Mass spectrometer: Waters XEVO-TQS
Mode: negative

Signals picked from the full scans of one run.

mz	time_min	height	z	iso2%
306.844	4.66	4.0e6	-	-
141.994	4.70	1.1e7	-	-
141.866	4.70	1.1e7	-	-
141.802	4.70	1.0e7	-	-
223.429	4.70	9.4e6	-	-
141.674	4.70	7.6e6	-	-
142.250	4.70	7.1e6	-	-
635.356	4.70	5.8e6	-	-
738.473	4.74	1.3e7	-	-
738.921	4.74	1.1e7	-	-
739.113	4.74	9.8e6	-	-
656.671	4.74	8.4e6	-	-
59.338	4.74	7.4e6	-	-
574.355	4.74	6.8e6	-	-
657.183	4.74	6.1e6	-	-
345.062	4.74	5.4e6	-	-
426.681	4.74	4.0e6	-	-
493.062	4.74	3.1e6	-	-
738.729	4.79	1.3e7	-	-
820.849	4.79	1.3e7	-	-
820.721	4.79	1.2e7	-	-
820.465	4.79	1.2e7	-	-
820.657	4.79	1.2e7	-	-
738.409	4.79	1.2e7	-	-
820.529	4.79	1.2e7	-	-
820.913	4.79	1.2e7	-	-
820.337	4.79	1.2e7	-	-
738.537	4.79	1.1e7	-	-
820.401	4.79	1.1e7	-	-
738.345	4.79	1.1e7	-	-
738.665	4.79	1.1e7	-	-
656.799	4.79	1.1e7	-	-
820.785	4.79	1.1e7	-	-
738.985	4.79	1.0e7	-	-
738.281	4.79	1.0e7	-	-
739.049	4.79	1.0e7	-	-
738.217	4.79	9.4e6	-	-
821.041	4.79	9.3e6	-	-
574.739	4.79	9.2e6	-	-
821.105	4.79	9.1e6	-	-
820.977	4.79	9.0e6	-	-
656.607	4.79	8.9e6	-	-
820.209	4.79	8.9e6	-	-
656.479	4.79	8.9e6	-	-
656.415	4.79	8.6e6	-	-
656.735	4.79	8.6e6	-	-
656.543	4.79	8.5e6	-	-
820.273	4.79	8.5e6	-	-
656.991	4.79	8.2e6	-	-
656.927	4.79	7.8e6	-	-
574.547	4.79	7.7e6	-	-
657.055	4.79	7.4e6	-	-
574.611	4.79	7.3e6	-	-
574.931	4.79	7.2e6	-	-
574.867	4.79	7.2e6	-	-
656.863	4.79	6.9e6	-	-
574.483	4.79	6.8e6	-	-
574.803	4.79	6.7e6	-	-
821.297	4.79	6.6e6	-	-
657.119	4.79	6.6e6	-	-
344.998	4.79	6.5e6	-	-
574.675	4.79	6.5e6	-	-
739.177	4.79	6.4e6	-	-
656.351	4.79	5.9e6	-	-
508.744	4.79	5.7e6	-	-
574.995	4.79	5.7e6	-	-
656.287	4.79	5.6e6	-	-
574.419	4.79	5.5e6	-	-
344.806	4.79	5.0e6	-	-
575.188	4.79	5.0e6	-	-
344.614	4.79	4.9e6	-	-
575.059	4.79	4.9e6	-	-
508.616	4.79	4.9e6	-	-
426.617	4.79	4.8e6	-	-
427.001	4.79	4.7e6	-	-
508.873	4.79	4.6e6	-	-
345.254	4.79	4.4e6	-	-
492.806	4.79	4.2e6	-	-
426.873	4.79	4.2e6	-	-
427.065	4.79	4.0e6	-	-
410.421	4.79	3.9e6	-	-
508.552	4.79	3.8e6	-	-
410.549	4.79	3.6e6	-	-
426.745	4.79	3.6e6	-	-
509.065	4.79	3.3e6	-	-
492.486	4.79	3.2e6	-	-
508.488	4.79	2.7e6	-	-
344.870	4.83	6.9e6	-	-
492.998	4.83	5.4e6	-	-
575.123	4.83	5.1e6	-	-
344.678	4.83	5.0e6	-	-
426.937	4.83	5.0e6	-	-
427.129	4.83	4.8e6	-	-
492.934	4.83	4.6e6	-	-
410.933	4.83	4.5e6	-	-
410.805	4.83	4.5e6	-	-
344.422	4.83	3.9e6	-	-
344.486	4.83	3.8e6	-	-
492.550	4.83	3.8e6	-	-
426.361	4.83	3.5e6	-	-
58.442	4.88	6.8e6	-	-
344.934	4.88	4.6e6	-	-
178.614	4.92	4.6e6	-	-
380.719	4.92	2.4e6	-	-
282.710	4.96	6.8e6	-	-
179.190	4.96	5.2e6	-	-
324.705	4.96	4.9e6	-	-
450.173	4.96	3.3e6	-	-
338.853	4.96	3.3e6	-	-
339.109	4.96	3.1e6	-	-
380.655	4.96	2.4e6	-	-
178.934	5.01	6.3e6	-	-
178.806	5.01	5.1e6	-	-
339.045	5.01	3.1e6	-	-
125.348	5.01	3.0e6	-	-
151.149	5.01	2.9e6	-	-
150.829	5.01	2.7e6	-	-
151.213	5.01	2.7e6	-	-
339.365	5.01	2.6e6	-	-
298.778	5.01	2.3e6	-	-
150.573	5.01	2.0e6	-	-
123.683	5.05	8.4e6	-	-
283.350	5.05	7.8e6	-	-
178.998	5.05	7.6e6	-	-
255.438	5.05	6.7e6	-	-
179.062	5.05	4.7e6	-	-
179.318	5.05	4.3e6	-	-
178.742	5.05	4.2e6	-	-
125.412	5.05	3.8e6	-	-
298.970	5.05	3.4e6	-	-
151.085	5.05	2.9e6	-	-
150.701	5.05	2.5e6	-	-
179.382	5.05	2.2e6	-	-
123.619	5.09	7.2e6	-	-
179.126	5.09	5.4e6	-	-
178.870	5.09	5.3e6	-	-
125.476	5.09	4.8e6	-	-
146.859	5.09	2.7e6	-	-
127.973	5.09	2.3e6	-	-
256.462	5.09	2.0e6	-	-
254.990	5.14	8.7e6	-	-
283.478	5.14	7.6e6	-	-
207.552	5.14	6.3e6	-	-
311.390	5.14	3.9e6	-	-
178.678	5.14	3.2e6	-	-
338.661	5.14	3.0e6	-	-
256.142	5.14	2.7e6	-	-
150.957	5.14	2.6e6	-	-
127.781	5.14	2.4e6	-	-
123.811	5.18	8.5e6	-	-
282.774	5.18	7.0e6	-	-
126.052	5.18	6.7e6	-	-
126.116	5.18	6.0e6	-	-
207.488	5.18	5.6e6	-	-
283.670	5.18	4.0e6	-	-
284.374	5.18	3.3e6	-	-
283.862	5.18	2.8e6	-	-
283.990	5.18	2.6e6	-	-
298.906	5.18	2.6e6	-	-
282.582	5.18	2.3e6	-	-
284.118	5.18	1.9e6	-	-
201.022	5.18	1.7e6	-	-
217.091	5.23	1.1e7	-	-
206.207	5.23	1.1e7	-	-
212.481	5.23	8.9e6	-	-
124.131	5.23	8.1e6	-	-
125.604	5.23	6.2e6	-	-
125.540	5.23	5.1e6	-	-
255.566	5.23	4.0e6	-	-
179.254	5.23	3.7e6	-	-
297.114	5.23	3.7e6	-	-
150.893	5.23	3.1e6	-	-
298.842	5.23	2.9e6	-	-
283.926	5.23	2.7e6	-	-
126.244	5.23	2.7e6	-	-
216.835	5.27	1.3e7	-	-
114.400	5.27	1.1e7	-	-
215.106	5.27	1.0e7	-	-
216.450	5.27	8.1e6	-	-
216.386	5.27	7.0e6	-	-
298.522	5.27	3.5e6	-	-
450.366	5.27	3.4e6	-	-
208.192	5.27	2.6e6	-	-
215.234	5.27	2.6e6	-	-
297.306	5.27	2.3e6	-	-
311.518	5.27	2.2e6	-	-
293.145	5.27	2.2e6	-	-
116.320	5.27	1.8e6	-	-
302.107	5.27	1.7e6	-	-
294.937	5.31	9.3e6	-	-
255.374	5.31	8.3e6	-	-
305.628	5.31	5.2e6	-	-
449.917	5.31	4.5e6	-	-
221.700	5.31	3.8e6	-	-
301.915	5.31	3.6e6	-	-
223.557	5.31	3.3e6	-	-
178.550	5.31	2.9e6	-	-
62.283	5.31	2.8e6	-	-
150.765	5.31	2.7e6	-	-
221.572	5.31	2.6e6	-	-
218.691	5.31	2.2e6	-	-
204.607	5.31	2.0e6	-	-
204.799	5.31	1.9e6	-	-
216.642	5.36	1.3e7	-	-
213.057	5.36	8.8e6	-	-
303.836	5.36	7.3e6	-	-
123.555	5.36	6.6e6	-	-
123.363	5.36	3.7e6	-	-
325.473	5.36	3.1e6	-	-
169.971	5.36	2.3e6	-	-
310.365	5.36	2.3e6	-	-
224.069	5.36	2.0e6	-	-
214.594	5.40	1.4e7	-	-
216.578	5.40	1.2e7	-	-
212.993	5.40	1.2e7	-	-
212.673	5.40	1.2e7	-	-
123.939	5.40	9.4e6	-	-
125.668	5.40	8.6e6	-	-
125.796	5.40	8.4e6	-	-
125.988	5.40	8.3e6	-	-
124.067	5.40	8.2e6	-	-
213.121	5.40	7.5e6	-	-
207.808	5.40	6.7e6	-	-
212.353	5.40	6.4e6	-	-
216.322	5.40	5.6e6	-	-
123.491	5.40	5.5e6	-	-
124.195	5.40	4.7e6	-	-
311.198	5.40	4.4e6	-	-
88.086	5.40	3.6e6	-	-
284.054	5.40	3.2e6	-	-
87.894	5.40	3.1e6	-	-
338.981	5.40	3.0e6	-	-
88.214	5.40	3.0e6	-	-
213.249	5.40	2.7e6	-	-
225.989	5.40	2.4e6	-	-
225.733	5.40	2.2e6	-	-
403.316	5.40	2.0e6	-	-
478.531	5.40	1.9e6	-	-
338.725	5.40	1.8e6	-	-
225.541	5.40	1.6e6	-	-
304.156	5.40	1.6e6	-	-
212.801	5.45	1.1e7	-	-
124.003	5.45	9.2e6	-	-
255.310	5.45	8.5e6	-	-
254.926	5.45	8.2e6	-	-
217.283	5.45	7.6e6	-	-
207.680	5.45	7.6e6	-	-
207.744	5.45	6.9e6	-	-
125.732	5.45	6.8e6	-	-
254.670	5.45	5.4e6	-	-
255.502	5.45	5.1e6	-	-
62.027	5.45	4.9e6	-	-
339.173	5.45	3.7e6	-	-
284.246	5.45	3.1e6	-	-
204.351	5.45	2.9e6	-	-
477.955	5.45	2.9e6	-	-
222.020	5.45	2.3e6	-	-
225.797	5.45	2.1e6	-	-
127.909	5.45	2.0e6	-	-
216.514	5.49	1.1e7	-	-
283.222	5.49	9.2e6	-	-
282.966	5.49	9.0e6	-	-
255.182	5.49	8.0e6	-	-
125.924	5.49	6.9e6	-	-
217.347	5.49	5.5e6	-	-
62.219	5.49	3.7e6	-	-
339.493	5.49	2.7e6	-	-
127.652	5.49	2.7e6	-	-
217.987	5.49	2.3e6	-	-
217.155	5.53	1.1e7	-	-
255.054	5.53	9.2e6	-	-
294.169	5.53	4.6e6	-	-
304.092	5.53	3.8e6	-	-
203.198	5.53	3.0e6	-	-
151.021	5.53	2.9e6	-	-
150.957	5.53	2.9e6	-	-
298.714	5.53	2.7e6	-	-
207.296	5.53	2.6e6	-	-
314.142	5.53	2.5e6	-	-
256.078	5.53	2.3e6	-	-
204.735	5.53	2.1e6	-	-
256.014	5.53	2.0e6	-	-
216.707	5.58	1.3e7	-	-
217.219	5.58	1.0e7	-	-
123.875	5.58	8.5e6	-	-
255.246	5.58	8.2e6	-	-
123.747	5.58	8.1e6	-	-
254.862	5.58	7.3e6	-	-
293.017	5.58	4.6e6	-	-
301.147	5.58	4.5e6	-	-
224.005	5.58	4.1e6	-	-
282.582	5.58	3.6e6	-	-
449.725	5.58	2.6e6	-	-
401.523	5.58	2.5e6	-	-
383.215	5.58	2.4e6	-	-
255.630	5.58	2.3e6	-	-
221.764	5.58	2.2e6	-	-
399.155	5.58	1.8e6	-	-
301.851	5.62	4.3e6	-	-
225.605	5.62	2.6e6	-	-
283.734	5.62	2.3e6	-	-
127.717	5.62	2.0e6	-	-
283.990	5.62	2.0e6	-	-
256.334	5.62	1.9e6	-	-
283.094	5.67	8.5e6	-	-
283.542	5.67	5.3e6	-	-
324.641	5.67	3.8e6	-	-
403.124	5.67	3.2e6	-	-
284.438	5.67	2.1e6	-	-
146.795	5.67	2.1e6	-	-
283.030	5.71	8.1e6	-	-
283.414	5.71	8.0e6	-	-
205.247	5.71	5.4e6	-	-
450.494	5.71	3.3e6	-	-
221.508	5.71	2.9e6	-	-
221.892	5.71	2.6e6	-	-
477.827	5.71	2.6e6	-	-
477.763	5.71	2.1e6	-	-
283.286	5.75	9.3e6	-	-
301.595	5.75	4.5e6	-	-
316.639	5.75	2.2e6	-	-
255.694	5.75	2.0e6	-	-
255.118	5.80	1.1e7	-	-
204.223	5.80	8.7e6	-	-
206.271	5.80	6.3e6	-	-
207.616	5.80	5.9e6	-	-
208.064	5.80	5.6e6	-	-
292.312	5.80	5.4e6	-	-
223.621	5.80	3.1e6	-	-
478.467	5.80	2.6e6	-	-
394.226	5.80	2.6e6	-	-
255.950	5.80	2.5e6	-	-
224.069	5.80	2.4e6	-	-
477.891	5.80	2.1e6	-	-
383.471	5.80	1.9e6	-	-
203.326	5.84	1.3e7	-	-
204.287	5.84	4.7e6	-	-
206.911	5.84	1.8e6	-	-
282.902	5.89	8.9e6	-	-
292.569	5.89	7.3e6	-	-
301.275	5.89	4.9e6	-	-
403.380	5.89	3.2e6	-	-
223.429	5.89	2.6e6	-	-
478.403	5.89	2.2e6	-	-
394.930	5.89	1.8e6	-	-
94.872	5.89	1.7e6	-	-
294.617	5.93	9.2e6	-	-
294.425	5.93	8.5e6	-	-
283.158	5.93	8.2e6	-	-
303.451	5.93	6.2e6	-	-
401.331	5.93	3.0e6	-	-
385.584	5.93	1.8e6	-	-
450.686	5.93	1.7e6	-	-
207.936	5.97	6.3e6	-	-
208.128	5.97	6.0e6	-	-
126.180	5.97	4.5e6	-	-
392.689	5.97	4.0e6	-	-
383.407	5.97	3.9e6	-	-
450.430	5.97	3.3e6	-	-
206.335	5.97	3.3e6	-	-
217.411	5.97	3.2e6	-	-
403.316	5.97	2.8e6	-	-
392.369	5.97	2.6e6	-	-
394.290	5.97	2.4e6	-	-
392.241	5.97	2.1e6	-	-
295.193	5.97	2.0e6	-	-
127.909	5.97	1.8e6	-	-
282.838	6.02	7.1e6	-	-
292.633	6.02	6.7e6	-	-
292.505	6.02	6.5e6	-	-
292.249	6.02	6.1e6	-	-
295.065	6.02	5.8e6	-	-
214.274	6.02	5.7e6	-	-
292.953	6.02	5.4e6	-	-
292.441	6.02	5.1e6	-	-
207.424	6.02	4.9e6	-	-
296.858	6.02	4.5e6	-	-
338.917	6.02	3.6e6	-	-
449.981	6.02	3.4e6	-	-
449.853	6.02	3.2e6	-	-
394.418	6.02	2.9e6	-	-
297.242	6.02	2.6e6	-	-
478.211	6.02	1.9e6	-	-
394.738	6.02	1.9e6	-	-
205.311	6.06	1.0e7	-	-
208.000	6.06	8.5e6	-	-
294.681	6.06	8.1e6	-	-
292.889	6.06	6.2e6	-	-
301.211	6.06	3.8e6	-	-
147.051	6.06	3.4e6	-	-
392.753	6.06	3.4e6	-	-
296.218	6.06	3.2e6	-	-
394.354	6.06	3.1e6	-	-
392.561	6.06	3.0e6	-	-
310.237	6.06	2.9e6	-	-
450.558	6.06	2.8e6	-	-
401.779	6.06	2.6e6	-	-
392.433	6.06	2.5e6	-	-
315.039	6.06	2.3e6	-	-
394.098	6.06	2.2e6	-	-
